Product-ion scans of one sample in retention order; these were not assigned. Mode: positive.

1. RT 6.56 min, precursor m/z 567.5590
very strong (50-100%) | 276.273	304.303
medium (5-20%) | 277.275	305.306	567.551

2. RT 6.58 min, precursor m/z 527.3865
very strong (50-100%) | 527.388
strong (20-50%) | 525.293
medium (5-20%) | 264.277
weak (0-5%) | 266.280

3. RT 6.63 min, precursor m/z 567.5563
very strong (50-100%) | 276.271	304.301
medium (5-20%) | 277.271	305.305	567.551

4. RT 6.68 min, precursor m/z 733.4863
very strong (50-100%) | 279.084	561.329	618.391	673.453	730.510	731.498
strong (20-50%) | 207.101	233.081	297.095	449.207	562.333	621.351	674.453
medium (5-20%) | 506.265

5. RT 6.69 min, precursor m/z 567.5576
very strong (50-100%) | 276.267	304.298
strong (20-50%) | 305.301
medium (5-20%) | 277.268

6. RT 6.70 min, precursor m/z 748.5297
very strong (50-100%) | 576.375	688.500	689.507	745.484
strong (20-50%) | 447.318	666.513	745.941	746.490

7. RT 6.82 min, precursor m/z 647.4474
very strong (50-100%) | 647.445
medium (5-20%) | 213.079	423.200	497.279	535.318	589.437
weak (0-5%) | 304.152	378.226	434.283	536.333	537.331	645.448

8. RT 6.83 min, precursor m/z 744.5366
very strong (50-100%) | 744.537
strong (20-50%) | 251.092	269.104	572.391	687.478	742.521
medium (5-20%) | 205.089	233.083	460.260	515.334	573.390	575.357	632.413	684.512

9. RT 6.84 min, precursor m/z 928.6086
very strong (50-100%) | 928.608
medium (5-20%) | 326.176	336.154	344.193	354.167	372.178	390.190	756.463	808.568	809.579	868.596	869.607	924.631
weak (0-5%) | 816.478

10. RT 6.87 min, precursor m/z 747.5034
very strong (50-100%) | 744.542	747.508
strong (20-50%) | 251.096	745.541
medium (5-20%) | 205.093	252.099	269.106	460.271	572.397	573.395	575.351	632.421	684.517	687.488

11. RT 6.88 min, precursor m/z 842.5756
very strong (50-100%) | 842.580
medium (5-20%) | 300.163	318.172	346.169	347.168	670.433	782.556	783.562
weak (0-5%) | 282.152	328.158	498.283	610.414	722.540	730.461

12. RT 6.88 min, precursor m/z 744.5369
very strong (50-100%) | 744.540
medium (5-20%) | 251.096	460.271	572.396	632.420	684.523	685.519	687.489	742.524
weak (0-5%) | 205.092	262.150	290.147	308.153	515.335

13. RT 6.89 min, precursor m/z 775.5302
very strong (50-100%) | 775.533
medium (5-20%) | 551.287	645.398	663.413	664.423

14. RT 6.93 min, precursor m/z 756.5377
very strong (50-100%) | 756.546
medium (5-20%) | 320.156	472.270	584.396	585.404	696.520	697.530
weak (0-5%) | 246.156	256.139	274.150	302.145	321.153	360.149	644.418

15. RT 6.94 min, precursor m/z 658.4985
very strong (50-100%) | 207.070	225.083	377.202	489.317	546.385	549.341	601.446	656.484
strong (20-50%) | 265.075	434.250	490.331	547.386	602.455

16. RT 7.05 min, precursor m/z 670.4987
very strong (50-100%) | 670.505
medium (5-20%) | 446.256	558.380	559.384
weak (0-5%) | 334.124	428.249

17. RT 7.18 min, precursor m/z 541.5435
very strong (50-100%) | 276.273	278.289
medium (5-20%) | 277.275	279.293
weak (0-5%) | 250.259	541.543

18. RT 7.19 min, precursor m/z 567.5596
very strong (50-100%) | 276.274	304.304
strong (20-50%) | 305.309
medium (5-20%) | 277.276	567.557
weak (0-5%) | 278.292	306.310

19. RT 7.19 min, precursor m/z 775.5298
very strong (50-100%) | 775.533
medium (5-20%) | 663.417	664.413	665.416

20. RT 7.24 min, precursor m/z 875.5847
very strong (50-100%) | 875.585
strong (20-50%) | 872.620	873.622
medium (5-20%) | 259.098	277.109	287.093	305.105	323.114	324.112	362.157	703.439	812.601	815.571	871.591

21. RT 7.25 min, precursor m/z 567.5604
very strong (50-100%) | 276.272	304.302
strong (20-50%) | 305.306
medium (5-20%) | 277.275	278.285
weak (0-5%) | 306.313

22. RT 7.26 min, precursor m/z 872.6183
very strong (50-100%) | 872.620
strong (20-50%) | 323.115	870.604
medium (5-20%) | 259.104	277.109	287.091	305.105	700.481	703.443	755.545	812.605	813.608	815.563	871.097

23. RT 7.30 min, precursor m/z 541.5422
very strong (50-100%) | 276.272	278.287
strong (20-50%) | 277.276
medium (5-20%) | 279.290	541.545

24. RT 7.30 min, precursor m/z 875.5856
very strong (50-100%) | 872.625	875.591
strong (20-50%) | 323.114	873.626
medium (5-20%) | 259.101	277.111	287.094	305.106	344.152	700.478	812.594	815.560	816.572	871.603

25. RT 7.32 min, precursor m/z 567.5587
very strong (50-100%) | 276.273	304.304
medium (5-20%) | 277.276	278.289	305.308

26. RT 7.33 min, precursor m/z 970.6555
very strong (50-100%) | 970.665
medium (5-20%) | 326.180	344.186	354.167	372.185	382.162	400.183	418.188	798.517	910.643	911.638	966.652	967.147	967.646

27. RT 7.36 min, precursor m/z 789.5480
very strong (50-100%) | 789.549
medium (5-20%) | 279.088	505.276	617.405	677.425	729.527	730.532	786.587	787.587
weak (0-5%) | 261.079	297.101	618.396	674.462	678.442

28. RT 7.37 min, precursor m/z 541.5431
very strong (50-100%) | 276.271	278.288
strong (20-50%) | 277.274
medium (5-20%) | 279.291	541.542
weak (0-5%) | 250.259

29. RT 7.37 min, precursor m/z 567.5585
very strong (50-100%) | 276.272	304.304
medium (5-20%) | 277.277	278.288	305.308	567.552

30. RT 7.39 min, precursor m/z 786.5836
very strong (50-100%) | 617.403	729.530	786.587
strong (20-50%) | 279.089	297.099	505.277	562.331	674.458	677.418
medium (5-20%) | 207.103	261.081	565.293	675.467	784.566

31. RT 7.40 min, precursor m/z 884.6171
very strong (50-100%) | 884.622
strong (20-50%) | 824.597
medium (5-20%) | 328.159	374.158	712.475	713.466	825.599	880.604
weak (0-5%) | 346.166	375.163	600.355	772.496	826.623	881.613

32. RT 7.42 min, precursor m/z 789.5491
very strong (50-100%) | 789.550
medium (5-20%) | 279.090	297.097	505.277	617.400	729.532	786.586	787.590
weak (0-5%) | 207.104	261.076	280.091	618.406	677.423	730.528

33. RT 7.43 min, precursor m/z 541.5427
very strong (50-100%) | 276.272	278.287
medium (5-20%) | 277.275	279.290	541.545
weak (0-5%) | 539.527

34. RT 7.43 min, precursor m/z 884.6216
very strong (50-100%) | 884.622
strong (20-50%) | 824.603
medium (5-20%) | 328.158	346.166	374.160	712.475	713.475	772.492	825.607	880.607
weak (0-5%) | 375.165	600.359	826.605	881.622

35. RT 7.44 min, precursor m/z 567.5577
very strong (50-100%) | 276.272	304.301
strong (20-50%) | 278.286	305.305
medium (5-20%) | 277.276	306.312

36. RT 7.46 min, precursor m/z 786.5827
very strong (50-100%) | 279.089	617.403	729.525	786.582
strong (20-50%) | 297.098	505.276	677.424	784.562
medium (5-20%) | 207.105	233.083	235.096	251.098	261.083	674.456

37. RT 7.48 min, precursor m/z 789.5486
very strong (50-100%) | 789.554
medium (5-20%) | 261.082	279.092	297.103	505.278	617.408	729.532	730.536	786.592
weak (0-5%) | 233.085	251.097	618.410	677.434	787.592

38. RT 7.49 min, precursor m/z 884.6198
very strong (50-100%) | 884.629
medium (5-20%) | 328.167	374.165	712.483	772.505	824.604	825.613	880.599	881.612	882.716
weak (0-5%) | 713.501

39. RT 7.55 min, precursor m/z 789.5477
very strong (50-100%) | 789.548
strong (20-50%) | 279.090
medium (5-20%) | 233.084	251.096	261.084	280.093	297.100	617.398	729.530	786.047
weak (0-5%) | 298.104	505.280	678.443	785.547

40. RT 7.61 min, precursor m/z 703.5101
very strong (50-100%) | 703.508
medium (5-20%) | 479.260	591.381	592.388
weak (0-5%) | 349.126	367.138	461.249	480.264	481.270	535.318	593.390	701.458

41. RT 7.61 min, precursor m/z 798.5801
very strong (50-100%) | 798.578
strong (20-50%) | 686.455
medium (5-20%) | 462.200	574.333	575.341	687.464	794.839	795.534	796.526

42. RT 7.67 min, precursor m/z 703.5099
very strong (50-100%) | 703.505
medium (5-20%) | 479.259	591.381	592.380
weak (0-5%) | 349.118	367.128	461.248	480.261	593.379	701.506

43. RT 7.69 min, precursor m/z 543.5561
very strong (50-100%) | 278.286
strong (20-50%) | 276.270
medium (5-20%) | 277.273	279.289
weak (0-5%) | 540.394

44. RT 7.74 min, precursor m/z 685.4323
very strong (50-100%) | 685.428
weak (0-5%) | 537.383

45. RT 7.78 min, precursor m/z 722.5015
very strong (50-100%) | 495.261	551.321	607.382	685.427
strong (20-50%) | 439.198	496.264	608.389	663.446	664.448	686.434
medium (5-20%) | 383.141	440.200	552.331	719.480

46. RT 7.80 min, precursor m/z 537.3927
very strong (50-100%) | 537.393
medium (5-20%) | 276.270	278.287

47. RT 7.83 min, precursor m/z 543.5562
very strong (50-100%) | 276.271	278.287
strong (20-50%) | 279.290
medium (5-20%) | 277.273

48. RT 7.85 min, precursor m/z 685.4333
very strong (50-100%) | 685.430
weak (0-5%) | 537.381

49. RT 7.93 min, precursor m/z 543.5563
very strong (50-100%) | 278.287
strong (20-50%) | 276.271
medium (5-20%) | 277.277	279.289

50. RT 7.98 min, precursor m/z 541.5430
very strong (50-100%) | 276.278	278.293
medium (5-20%) | 277.280	279.296

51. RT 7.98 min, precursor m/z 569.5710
very strong (50-100%) | 276.278	278.295	304.311
medium (5-20%) | 277.282	279.298	305.314	306.322
weak (0-5%) | 292.306

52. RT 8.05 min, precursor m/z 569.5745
very strong (50-100%) | 276.278	278.292	304.311
medium (5-20%) | 277.278	279.298	305.315	306.318	567.573

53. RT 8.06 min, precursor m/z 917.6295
very strong (50-100%) | 351.116	745.495	857.629	914.661	915.674
strong (20-50%) | 287.104	305.116	333.101	746.503	805.530	858.637	859.659	915.154

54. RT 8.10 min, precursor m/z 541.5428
very strong (50-100%) | 276.278	278.293
medium (5-20%) | 277.281	279.296

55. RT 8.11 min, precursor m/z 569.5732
very strong (50-100%) | 278.292	304.308
strong (20-50%) | 276.277	305.311
medium (5-20%) | 277.277	279.296
weak (0-5%) | 306.302

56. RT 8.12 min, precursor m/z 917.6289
very strong (50-100%) | 914.639	915.652
strong (20-50%) | 305.112	315.092	333.103	351.116	745.502	746.505	857.628	858.646	915.135

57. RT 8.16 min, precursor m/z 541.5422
very strong (50-100%) | 278.290
strong (20-50%) | 276.275
medium (5-20%) | 277.278	279.294
weak (0-5%) | 541.549

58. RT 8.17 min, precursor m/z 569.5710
very strong (50-100%) | 278.293	304.306
strong (20-50%) | 276.276	305.309
medium (5-20%) | 277.280	279.294

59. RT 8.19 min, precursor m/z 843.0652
very strong (50-100%) | 843.075
medium (5-20%) | 283.272	839.570	840.570

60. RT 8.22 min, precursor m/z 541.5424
very strong (50-100%) | 276.275	278.292
medium (5-20%) | 277.279	279.294
weak (0-5%) | 304.309	539.346

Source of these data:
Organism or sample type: Pseudomonas fluorescens
MS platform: micrOTOF-Q II
Method: micrOTOF-Q II
Material: bacterial culture extract
Project: 370 UK Pseudomonas
Accession: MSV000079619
